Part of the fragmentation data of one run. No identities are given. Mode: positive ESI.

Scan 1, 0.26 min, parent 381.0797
381.0803	100
379.1396	12
379.1734	4
116.0718	3
219.0247	2
287.0727	2
201.0115	2
322.1228	1
379.0592	1
118.0906	1
160.0939	1
144.0995	1
217.0949	1
298.0707	1
233.0536	1
283.0668	1
291.0573	1
363.0574	1
171.0486	1
185.0263	1
327.1048	1
160.0740	1
220.0238	1
338.0709	1
171.1153	1
216.0563	1
161.0292	1
201.0544	1

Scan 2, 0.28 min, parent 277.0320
277.0330	100
116.0674	18
249.0538	16
117.0561	15
145.0478	15
275.1183	15
161.0580	14
128.0608	12
162.9978	11
249.0249	11
259.0265	11
98.9752	11
127.0227	11
173.0479	10
201.0533	10
217.0631	10
130.0379	10
84.0434	10
177.0057	10
120.0665	9
174.0311	9
246.0567	9
214.0968	9
164.0608	9
229.0589	9
104.9990	8
156.0187	8
156.0848	8

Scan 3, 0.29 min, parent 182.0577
182.0562	100
123.0420	17
141.9578	16
159.9692	12
171.0574	11
140.0593	10
135.0227	9
157.0388	8
161.1888	8
127.9403	8
132.0348	7
119.0200	7
112.9520	7
159.0526	7
113.9585	7
126.0478	6
172.0322	6
142.9597	6
156.1807	6
136.0736	6
150.0609	6
170.9979	6
127.0235	5
155.8800	4
124.9986	3

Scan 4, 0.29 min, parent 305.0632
305.0643	100
286.1354	37
114.0569	31
186.0958	31
185.0934	29
116.0684	25
113.0582	18
289.0420	18
157.1009	17
197.0327	16
241.1371	15
121.1093	14
217.0035	13
303.1946	13
222.0534	13
149.0587	12
286.0884	12
132.0071	11
140.0803	11
142.1139	11
287.1280	11
97.0288	10
282.9711	10
182.0300	10
186.9890	10
233.0484	10
237.0152	10
258.0883	10

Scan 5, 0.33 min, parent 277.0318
277.0324	100
136.0617	21
116.0748	20
185.0861	20
163.0617	20
261.0578	19
237.0643	18
191.0336	16
203.0513	16
227.0394	15
85.0274	15
145.0464	14
148.0598	13
266.9938	13
201.0079	13
142.9772	13
147.0224	12
143.0163	11
198.0331	11
102.0909	11
175.0453	11
219.0150	11
230.9825	11
174.0199	10
191.1340	10
206.0027	10
225.0711	10
146.0828	10

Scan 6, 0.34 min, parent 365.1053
365.1055	100
185.0385	18
323.0311	13
251.0567	8
206.0267	8
245.0291	7
278.0550	7
84.0809	7
294.9707	7
307.1174	7
170.9129	6
233.0288	6
296.0355	6
203.0459	6
221.0319	6
204.0612	6
349.0134	6
157.0082	6
158.9302	6
185.0841	6
144.9561	5
303.0182	5
148.0514	5
151.1156	5
187.0404	5
249.0744	5
252.0512	5
293.1018	5

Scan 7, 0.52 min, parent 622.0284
622.0327	100
476.0139	19
228.0342	18
312.9037	15
267.9449	15
312.9233	14
333.9478	14
188.0833	13
181.9554	12
185.0302	12
432.9346	12
168.1079	11
427.0059	11
198.9718	11
226.0530	10
311.9422	10
417.9573	10
468.9109	10
232.9153	10
254.9126	10
413.9652	9
290.3330	9
451.1038	8
171.0786	7
266.9391	7
288.8141	7
498.8667	7
453.0874	6

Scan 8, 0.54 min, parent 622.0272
622.0313	100
533.0701	18
425.0328	16
301.0729	15
398.4309	15
329.6597	12
350.9511	11
255.0294	10
567.5010	10
285.9507	10
245.9308	9
323.1467	9
540.9866	9
420.7910	9
539.9939	9
146.9633	8
433.9965	8
475.9701	8
288.9293	8
329.9422	8
321.9810	7
537.9555	7
558.0367	6
287.7960	5
482.9874	5

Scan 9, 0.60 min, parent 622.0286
622.0344	100
498.9469	18
575.1099	13
247.9351	12
413.9949	10
459.4586	10
454.9960	10
311.0457	10
220.9579	9
477.9810	9
351.9629	9
474.0813	8
177.0479	8
393.9796	8
561.0982	8
540.0048	7
558.0239	7
210.9158	7
248.9157	7
223.9718	6
91.0529	5
261.0243	5
147.0410	5

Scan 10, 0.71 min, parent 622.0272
622.0303	100
393.9683	19
312.9448	16
243.9426	14
317.0942	12
142.9680	12
234.9365	11
319.0095	11
331.9455	11
247.9384	10
261.9952	10
404.9154	10
417.0394	9
455.9565	9
254.9217	8
397.0665	8
373.9660	8
561.0341	8
497.8284	7
565.0865	6
517.0316	6
519.7868	6
369.9398	5

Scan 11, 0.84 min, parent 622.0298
622.0331	100
466.9037	14
499.0569	14
206.0108	13
147.9938	12
619.9101	11
589.0415	10
552.9966	10
291.9366	9
138.0450	9
173.9664	9
245.9175	9
558.0583	9
265.9418	8
294.8763	8
371.9550	8
116.8968	7
244.9237	7
268.9221	6
417.9575	6
247.9036	6
353.9099	6
450.8881	6
372.2548	5
475.9886	5
540.0103	5

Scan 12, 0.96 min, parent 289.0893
289.0896	100
220.0454	18
243.0509	13
155.0402	13
261.0670	12
247.9599	11
258.9291	10
192.0163	10
101.0605	10
147.0327	10
180.0303	10
215.0516	9
271.0798	9
265.8423	9
266.9981	9
279.0760	8
142.0300	8
225.1633	8
199.0640	7
212.9881	7
248.9893	7
222.9089	7
98.0274	7
209.0421	7
187.0701	6
245.0820	6
285.9778	6
116.9841	6

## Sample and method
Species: Citrus medica
Mass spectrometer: maXis 4G
Preparation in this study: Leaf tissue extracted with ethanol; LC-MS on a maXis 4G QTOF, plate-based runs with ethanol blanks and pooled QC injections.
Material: leaf
Extract: ethanol
Strain: Citron
Title: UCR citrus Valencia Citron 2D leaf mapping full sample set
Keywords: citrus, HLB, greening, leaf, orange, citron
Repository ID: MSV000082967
